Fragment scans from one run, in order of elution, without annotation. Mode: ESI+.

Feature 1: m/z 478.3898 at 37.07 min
423.2177 4
433.5013 13
434.3420 100
461.3664 11

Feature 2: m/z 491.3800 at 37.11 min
333.2314 7
337.3519 6
363.1086 9
386.2626 7
391.3333 6
393.3237 6
403.2260 16
409.3536 12
417.3665 7
428.3993 14
431.3041 26
433.3657 18
435.1225 14
446.2734 25
455.4926 6
456.2532 7
473.3101 100
474.2555 33

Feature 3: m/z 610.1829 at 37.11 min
149.0447 19
167.0547 3
221.0839 34
225.0428 3
239.0944 14
266.9989 4
281.0508 17
285.0093 35
299.0617 19
344.9762 7
355.0694 100
400.9842 14
415.0359 8
418.9954 7

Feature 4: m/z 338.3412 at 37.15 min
100.1339 4
111.1385 4
179.1991 5
191.1375 6
198.1685 4
251.1196 3
263.2809 4
265.2365 5
268.2714 4
278.2502 7
280.0165 7
293.2334 27
294.2733 5
296.1835 5
302.3180 5
303.3409 42
320.2383 26
321.3080 100

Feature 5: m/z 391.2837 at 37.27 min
113.0488 33
148.9386 100
166.9354 23
233.0357 2
259.9504 2
261.0380 22
279.0872 97
373.3438 7

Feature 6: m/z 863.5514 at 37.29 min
101.9507 4
116.8470 4
120.9655 12
173.8459 5
184.0733 5
185.7868 4
207.9975 100
209.0019 8
252.9764 5
254.7502 5
327.7349 4
347.7732 6
393.8404 5
499.3203 5
656.5681 21
678.5488 22
688.3744 5
776.5251 11

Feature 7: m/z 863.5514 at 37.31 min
207.9667 29
350.2250 9
497.3889 9
577.4651 6
578.4113 5
656.6185 17
677.4890 22
678.5952 100
733.4604 6
765.7028 11
775.5072 6
776.6067 85
803.0190 8
804.6110 10
827.6815 7
845.6184 37
846.6893 6
863.5461 39

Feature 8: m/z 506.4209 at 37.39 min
141.1263 4
155.1818 16
334.3450 3
395.2336 3
425.5047 6
429.4318 4
443.3107 15
446.3680 4
447.2627 4
448.3328 4
449.4489 3
461.3589 100
462.1753 4
487.8823 4
488.5847 24
489.5728 9
490.2745 3
497.8297 3

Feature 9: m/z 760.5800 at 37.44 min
183.9832 100
185.0914 4
281.0077 16
281.9855 8
282.9870 9
429.1482 7
430.1151 5
431.1256 7
449.3169 5
450.3233 4
503.1948 8
504.1917 14
505.2065 18
506.0971 4
575.5726 36
619.4963 7
742.6527 9
743.4923 6

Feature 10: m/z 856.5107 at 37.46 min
91.0543 5
95.0860 4
104.1066 4
105.0697 3
119.0851 4
124.9373 10
133.1012 3
142.9479 11
164.9314 3
184.0731 19
207.9973 3
305.9802 14
463.2177 10
465.2343 43
485.2021 61
487.2105 3
667.5339 4
769.4724 100

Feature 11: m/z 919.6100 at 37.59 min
411.1999 21
542.1929 18
552.5330 21
581.5555 23
615.5511 57
629.6125 41
633.4617 19
635.2728 45
789.5204 18
825.6156 45
831.8983 22
832.6049 100
834.6027 38
837.9640 30
845.5425 27
861.3511 27
890.6093 23
901.8422 55

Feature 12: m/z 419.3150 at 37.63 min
85.0830 12
127.0766 45
141.1567 6
148.9559 17
261.0682 10
265.2455 2
273.8432 3
275.0851 100
279.1774 4
289.0605 12
293.1415 23
307.2073 2
374.2853 3
401.3755 6

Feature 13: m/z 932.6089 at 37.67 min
286.9971 28
381.4134 23
461.3498 33
499.7646 21
577.2330 19
627.6654 100
650.6751 23
672.6696 62
770.6924 23
790.7413 22
813.6803 30
845.5564 90
850.6512 23
872.8167 23
873.8286 27
874.6666 23
896.6340 59
914.5037 48

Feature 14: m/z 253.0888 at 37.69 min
113.0936 3
121.0967 3
123.1227 3
125.1289 3
136.9692 5
141.0803 3
169.0046 4
179.2079 3
181.2240 3
193.1182 11
194.9890 42
197.1430 8
207.1434 11
209.1443 3
210.9683 82
217.1960 17
225.2358 7
235.1640 100

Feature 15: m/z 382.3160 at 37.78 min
101.1085 3
103.0274 100
175.0205 57
220.2595 2
319.2253 2
322.2370 5
325.0701 3
336.3200 4
337.2054 30
364.2911 15
365.2226 6

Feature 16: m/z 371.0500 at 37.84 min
128.9731 9
147.0489 8
194.9768 11
241.1349 9
259.1152 31
294.9709 7
310.9232 6
313.1094 2
325.2427 3
326.2459 4
328.9748 51
353.1960 13
355.0234 100

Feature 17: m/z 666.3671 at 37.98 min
215.1433 3
223.0516 4
271.2058 6
279.1146 9
335.1766 9
433.1544 6
453.1231 8
509.1842 39
565.2474 11
621.3095 100

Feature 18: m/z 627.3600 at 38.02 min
195.0421 9
203.1426 3
269.1957 7
341.2678 100
342.2744 3
372.1776 3
395.2942 2
463.3460 2
540.9440 3
564.5709 7
566.9445 3
569.3182 5
582.5384 2
584.0124 2
585.0278 3
609.3977 5
610.3949 5

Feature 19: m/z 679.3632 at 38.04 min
184.0671 17
223.0894 17
307.9265 16
373.2474 19
421.2553 17
485.4651 16
494.5777 30
521.3402 15
615.6667 25
616.5270 17
619.5472 37
620.6034 15
621.3307 25
633.7831 31
634.6961 90
660.8005 49
661.6130 100
662.5261 85

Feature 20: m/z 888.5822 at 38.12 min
455.4218 36
456.3657 34
674.8395 9
701.6108 8
703.6591 100
770.7642 11
790.7183 14
800.5631 45
801.6411 91
802.6290 10
830.5883 28
831.3811 12
842.6859 10
852.7314 10
856.8032 8
857.6171 19
870.4355 55
871.5187 23

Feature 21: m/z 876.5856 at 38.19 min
577.5891 9
691.5444 47
703.8134 8
756.5160 9
771.5060 8
788.6433 7
789.5660 100
790.7745 5
791.5665 12
813.5325 6
816.6884 7
817.6196 7
818.5935 8
831.6733 8
840.5670 8
858.5447 12
859.6200 15
867.9685 6

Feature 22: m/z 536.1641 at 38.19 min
147.0656 6
149.0448 62
167.0552 13
221.0839 15
223.0631 12
225.0428 5
239.0948 7
281.0511 83
299.0617 100
326.9655 8
341.0176 11
344.9763 28
355.0692 4
359.0282 16
415.0365 39

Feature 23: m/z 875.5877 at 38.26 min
362.1913 9
623.5037 8
689.6444 7
690.7661 100
770.5957 23
787.6582 15
788.6272 24
789.6246 25
790.7004 35
815.7819 9
817.7034 28
830.5529 20
831.4832 13
839.6207 17
843.7103 8
844.7161 11
857.5127 26
858.5713 8

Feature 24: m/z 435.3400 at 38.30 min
98.9841 100
109.1011 4
123.0793 2
123.1161 4
149.0226 10
150.0264 7
151.0284 3
165.1019 2
195.1839 2
210.9501 5

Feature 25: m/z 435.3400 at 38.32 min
127.1419 56
141.1093 48
142.1877 46
275.0854 20
276.1226 60
277.2106 58
289.0355 19
290.1221 58
291.1126 69
295.2061 27
308.2726 27
309.2479 29
320.9087 26
322.9010 100
324.0182 16
325.0008 32
375.2838 23
417.4001 95

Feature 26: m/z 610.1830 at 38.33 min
149.0446 17
167.0552 3
221.0838 27
239.0945 11
266.9980 5
281.0509 15
285.0093 27
299.0616 19
344.9761 5
355.0693 100
400.9839 11
415.0359 9
418.9947 6

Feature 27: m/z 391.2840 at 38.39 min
71.0865 14
113.0284 35
148.9394 100
166.9283 21
260.2626 4
261.0312 19
279.0624 98
346.2184 2
373.2308 6

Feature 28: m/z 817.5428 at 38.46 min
95.0856 3
107.0487 3
163.1110 4
184.0730 100
185.0765 13
195.0022 12
198.9732 4
219.1743 12
313.2729 13
385.2669 3
415.2210 8
425.2674 4
433.2318 22
487.2220 11
505.2314 32
573.4863 3
600.5048 13
632.5684 11

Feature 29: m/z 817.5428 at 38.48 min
183.9891 8
313.3382 5
433.2430 17
505.3350 22
564.4489 4
573.6578 11
576.2729 20
599.5649 4
600.6417 34
631.7249 12
632.5974 100
645.6796 8
688.5240 7
754.7491 5
772.6556 5
782.4752 4
799.5612 54
800.6191 9

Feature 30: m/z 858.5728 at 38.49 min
110.0216 4
120.9660 19
173.8565 2
184.0728 16
203.0695 2
203.0792 2
207.9976 100
291.3054 2
414.0519 2
452.1918 2
453.0602 3
487.2126 4
640.1841 3
651.5355 17
673.5146 43
767.9172 2
770.5037 2
771.4858 58

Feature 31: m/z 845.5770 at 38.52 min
95.8615 2
163.1105 5
179.1069 4
184.0728 28
185.0763 5
196.8858 3
217.1581 18
219.1738 100
260.1653 9
346.1767 13
505.2314 5
506.2365 9
507.2411 5
576.9591 3
607.0377 3
636.2831 3
660.5957 4
662.4858 5

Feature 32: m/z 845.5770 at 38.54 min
203.1607 2
217.1588 13
219.0778 37
346.0891 19
505.3278 2
506.3888 3
507.3668 4
563.2468 3
564.3162 100
576.2617 14
632.2796 65
633.0238 3
660.6410 18
688.3657 8
744.5085 4
782.5768 5
786.4963 4
827.6152 8

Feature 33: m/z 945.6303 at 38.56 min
219.2159 47
362.2368 44
496.4665 24
498.0425 29
552.4412 100
573.4723 32
592.3649 54
617.5057 28
629.7818 35
658.6882 36
770.6559 92
788.6437 27
798.6071 21
859.6376 21
863.7643 35
871.6195 36
900.7842 43
927.9269 43

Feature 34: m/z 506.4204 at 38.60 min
137.1259 3
155.0927 10
289.0651 3
357.2228 3
369.3480 3
376.3066 3
419.3205 4
432.3277 3
443.1905 8
444.3058 4
446.2598 4
448.3785 5
461.3069 100
462.1630 3
470.5213 4
488.4063 19
489.3512 9
490.1624 3

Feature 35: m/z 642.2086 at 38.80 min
122.1148 4
149.0442 6
223.0635 16
230.1059 3
237.0785 43
266.9986 5
281.0508 14
285.0094 28
299.0607 22
337.3116 4
337.6770 4
341.0183 9
355.0693 100
359.0283 14
446.1170 4
449.7289 4
456.2766 3
595.4924 4

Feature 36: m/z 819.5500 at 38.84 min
337.3242 25
338.2430 13
339.3116 17
340.2389 21
433.1901 12
459.2128 9
463.2380 5
481.2966 35
482.3435 5
633.7231 11
634.6062 100
738.5920 5
759.6320 5
760.6184 5
761.6227 6
774.5759 7
801.4570 26
802.5957 5

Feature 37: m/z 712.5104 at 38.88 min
248.3069 18
320.3047 29
361.2747 18
448.3825 20
449.3397 23
456.4819 28
576.7201 55
588.8218 19
612.5063 23
625.5537 37
627.5209 45
648.9150 23
649.5935 56
654.6956 23
667.6230 100
668.5514 41
694.3511 56
695.5096 67

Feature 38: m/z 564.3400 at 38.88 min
219.1740 100
260.1642 32
346.1760 33

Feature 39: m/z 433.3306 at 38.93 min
99.0852 14
127.0332 62
141.0392 66
149.0077 11
274.0375 4
275.0717 86
289.0845 100
293.1299 22
307.1406 19
320.9561 4
322.8714 4

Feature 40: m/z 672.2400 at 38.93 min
223.0596 16
224.1003 5
225.0666 6
355.1283 33
356.0569 26
357.0516 62
371.1580 26
372.1776 23
373.0781 56
431.2244 5
445.1852 13
446.1260 13
447.1291 34
579.0950 11
594.1422 12
595.1614 100
609.2444 31
654.4225 8

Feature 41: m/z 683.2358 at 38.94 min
211.1080 11
498.4622 19
553.4559 13
585.3318 13
601.4739 17
608.8251 12
620.4559 24
622.4064 12
623.5555 10
624.4293 24
625.6539 16
627.4898 10
629.0931 18
637.7056 32
638.3751 100
647.1754 14
664.6667 30
665.5573 46

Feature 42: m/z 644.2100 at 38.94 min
149.0452 9
223.0643 19
237.0788 56
238.0787 14
239.0756 23
281.0512 19
283.0479 11
285.0096 31
286.0088 11
287.0053 20
299.0599 19
301.0555 12
343.0147 15
355.0692 69
356.0702 39
357.0670 100
359.0260 10
361.0282 12

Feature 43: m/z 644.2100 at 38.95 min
206.9644 2
222.9766 7
223.9972 3
225.0124 6
355.0517 13
356.0281 4
357.0516 19
371.0533 17
372.1032 9
373.0751 28
445.1141 6
446.1158 6
447.0976 23
579.0976 6
594.1907 16
595.1581 100
609.1869 17

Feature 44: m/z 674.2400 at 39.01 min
225.0911 9
355.0802 8
356.1430 15
357.0773 44
358.0739 15
359.0806 23
372.1519 8
373.0940 39
374.1042 22
375.1279 18
447.1136 15
448.2006 12
449.1971 25
581.2841 8
596.1562 16
597.1783 100
611.3312 23
656.5420 13

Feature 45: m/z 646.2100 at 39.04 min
222.9933 6
224.9702 7
355.0543 4
356.0547 5
357.1355 15
358.0410 6
359.0374 10
371.0370 4
372.1368 6
373.0941 26
374.0929 12
375.0531 14
447.1289 10
448.0951 5
449.0856 11
581.1934 5
597.0292 100
611.2227 20

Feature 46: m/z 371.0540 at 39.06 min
128.9970 8
147.0097 7
195.0099 12
241.1117 5
259.1290 23
294.9655 6
311.0251 4
313.1427 2
325.3055 2
326.1733 2
328.9973 48
353.1048 12
355.1026 100

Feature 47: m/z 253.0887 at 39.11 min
111.1163 2
125.1186 2
127.0334 2
139.1033 3
147.1058 4
151.1829 2
155.0856 3
169.1433 5
177.1808 6
179.0119 6
193.0892 14
195.1090 58
197.2133 6
207.1878 10
211.0218 80
217.1885 18
225.2553 4
235.1897 100

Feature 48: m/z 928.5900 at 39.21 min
286.9795 22
288.0471 4
623.5498 100
624.5171 3
664.6705 4
883.6909 2

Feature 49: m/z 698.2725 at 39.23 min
221.1384 20
295.1531 18
335.3730 34
347.2459 23
364.3596 100
515.5469 27
557.6038 28
574.6556 17
600.5758 41
614.0358 18
616.3234 21
635.0325 29
638.4709 17
639.4120 73
653.4060 30
654.6976 19
680.6389 64
681.6491 42

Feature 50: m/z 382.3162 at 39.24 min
103.0753 100
190.8286 2
191.9528 2
242.8870 3
382.3150 11

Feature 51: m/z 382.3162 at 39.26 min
103.0539 100
175.0306 65
220.2807 2
277.2338 2
319.1732 2
322.2129 4
337.0692 24
346.3174 3
347.2953 4
364.2800 20
365.3287 8

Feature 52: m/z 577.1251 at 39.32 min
221.1123 80
237.2618 28
239.2638 17
281.0975 51
333.3110 16
341.2771 15
355.1580 66
415.1158 56
445.4054 16
489.2851 39
517.4192 13
519.3900 37
532.5065 18
541.5276 14
558.7763 43
559.4998 100
560.4070 52
568.9611 15

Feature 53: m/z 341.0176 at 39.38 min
123.1243 16
209.1109 13
211.1429 10
263.1157 12
266.2136 22
271.1677 11
277.2946 11
281.2244 63
282.9696 13
285.1983 21
296.1964 9
299.2667 21
305.2959 22
322.3359 17
323.2923 100
324.2952 12
325.0862 44
326.1436 17

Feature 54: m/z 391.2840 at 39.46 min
113.0683 34
148.9422 100
166.9540 21
261.0125 23
279.1310 86
373.2742 7

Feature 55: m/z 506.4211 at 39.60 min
155.0419 15
193.1676 2
215.2107 2
376.4337 3
407.3181 3
409.3579 3
419.3056 4
425.2017 5
443.3075 13
446.3109 6
447.3577 3
448.2273 3
461.2673 100
461.9494 6
488.5217 19
489.4399 11
490.1540 4
497.9666 3

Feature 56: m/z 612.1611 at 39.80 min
149.0448 21
221.0837 35
223.0811 12
239.0957 12
281.0517 12
282.0496 10
283.0469 8
285.0104 23
286.0096 13
287.0066 19
299.0609 19
301.0551 8
355.0698 68
356.0700 35
357.0676 100
401.9857 7
402.9802 16
417.0371 9

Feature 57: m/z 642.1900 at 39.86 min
222.9567 16
280.9710 25
282.0805 10
283.0184 17
296.9916 23
298.0354 9
298.9870 25
301.0227 7
355.0094 39
357.1046 11
371.0131 51
445.0441 22
593.1185 100
596.5000 13
597.1616 40
607.2075 14
623.5197 9
624.4166 18

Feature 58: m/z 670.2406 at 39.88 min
223.0956 15
355.0608 86
371.0640 72
407.1268 8
408.1468 7
429.1536 7
445.1128 46
463.3747 10
464.2515 18
485.4403 8
571.6362 8
572.5938 12
591.5964 8
593.1481 100
607.1730 28
625.4723 61
652.4575 14
653.2496 8

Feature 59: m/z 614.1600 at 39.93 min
281.0909 12
283.0842 12
297.0956 9
298.1826 10
299.0404 20
300.1276 5
301.1155 6
355.0359 9
356.2100 5
357.1100 22
358.1431 9
359.1084 12
373.1183 6
375.0980 7
551.3859 9
569.2324 11
595.6846 8
597.0455 100

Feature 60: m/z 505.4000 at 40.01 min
281.0493 11
282.1524 18
283.0916 18
363.2585 9
405.3059 12
417.1400 26
429.3575 10
431.2276 9
442.4279 22
443.3827 11
445.3948 24
447.4572 16
460.2789 56
463.3806 11
487.5042 100
488.3280 38
489.0485 31
496.9534 16

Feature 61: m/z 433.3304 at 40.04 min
85.0996 23
99.1190 13
127.0446 47
141.0921 57
148.9478 14
275.0717 100
275.7619 3
289.1015 97
293.1221 14
307.1794 13
320.9093 7
322.8920 4
415.4237 2

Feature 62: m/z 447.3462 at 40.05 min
85.0781 22
99.0840 14
141.0256 65
148.9261 7
166.9603 10
289.0474 76
290.0349 2
307.1514 100
429.3205 4
431.0686 14

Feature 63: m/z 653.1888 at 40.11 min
267.1354 13
325.2567 13
341.3653 20
351.3150 13
369.2312 15
391.1402 22
447.1509 100
468.4145 26
579.4876 14
590.5828 17
593.4985 19
595.4796 30
597.1701 34
607.7285 14
608.5440 17
634.5286 31
635.5144 45
636.5074 25

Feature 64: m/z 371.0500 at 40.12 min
116.9680 15
159.0148 3
192.8972 2
195.0358 100
268.9494 8
310.9966 10
329.0072 11
353.0435 4
371.0543 6

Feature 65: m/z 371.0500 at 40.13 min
128.9528 12
146.9721 8
194.9384 25
203.1098 3
237.0173 2
241.0632 13
252.8814 3
259.0716 39
269.0230 3
286.9613 3
294.9688 13
310.9277 12
313.0203 3
325.2482 3
326.2398 2
328.9655 100
352.9879 26
355.0234 35

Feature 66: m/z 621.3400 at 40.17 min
161.0390 3
225.0004 11
229.0276 6
238.9974 11
281.0161 4
285.1489 2
295.1537 2
335.1827 3
337.2549 10
351.1339 3
415.1507 72
416.1526 5
433.2564 3
509.1982 5
565.2714 27
566.2337 2
603.4977 3
621.3456 100

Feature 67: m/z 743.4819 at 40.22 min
194.9805 100
413.2996 4
487.3203 4
507.3963 2
549.5649 72
571.5464 97
589.5482 8
725.7244 4

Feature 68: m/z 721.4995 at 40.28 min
184.0173 65
185.1253 20
196.0116 6
335.1287 9
391.1941 6
547.6814 6
549.5329 17
578.6180 24
591.4757 7
621.4984 35
622.4297 100
623.5289 22
661.6755 22
663.6033 7
676.5474 12
699.1775 10
703.5690 34
704.5757 32

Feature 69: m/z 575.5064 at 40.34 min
121.0371 3
149.0666 4
163.1405 4
175.1149 3
189.1680 3
203.1271 3
221.2240 4
237.1103 3
239.1939 15
245.1267 7
263.1424 24
265.2273 4
301.3022 3
319.2260 29
501.5131 7
519.3993 5
557.4791 9
575.5079 100

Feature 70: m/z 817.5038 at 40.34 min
95.0858 2
176.9923 4
184.0733 9
195.0028 100
623.5031 14
645.4846 31
663.4944 3
817.4980 2

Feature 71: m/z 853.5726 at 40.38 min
231.0762 9
287.0859 21
387.2078 15
510.2003 11
525.1702 15
611.5707 9
668.0167 23
668.6676 100
683.5674 16
699.6489 15
735.5396 14
766.5914 30
767.5725 18
768.5239 18
793.6100 16
794.6862 20
795.7218 19
835.6161 61

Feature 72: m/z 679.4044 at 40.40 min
363.2745 2
489.3140 2
591.5239 3
616.5570 3
621.3690 100
622.3883 2
623.4371 3
633.7889 7
634.7207 6
660.5338 3
661.4499 11
662.4886 8

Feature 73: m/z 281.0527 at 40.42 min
104.9614 8
167.0793 9
189.1220 5
193.1512 6
197.1971 6
205.0300 10
206.1316 5
207.1785 8
221.1746 97
235.2016 17
236.1688 8
237.2030 4
239.1807 8
245.1961 27
253.3055 9
263.2858 100
264.1246 16
265.0569 4

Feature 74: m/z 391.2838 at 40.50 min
113.0511 35
148.9548 96
166.9750 21
261.0289 22
278.0621 2
279.1275 100
373.3014 6

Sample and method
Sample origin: Mus musculus
MS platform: LTQ Orbitrap Velos
Material: lung
Time: 1 days
Treatment: mock infection (PBS)
Method: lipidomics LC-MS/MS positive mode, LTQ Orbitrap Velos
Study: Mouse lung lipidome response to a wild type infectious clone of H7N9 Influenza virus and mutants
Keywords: omics, lipidomics, H7N9
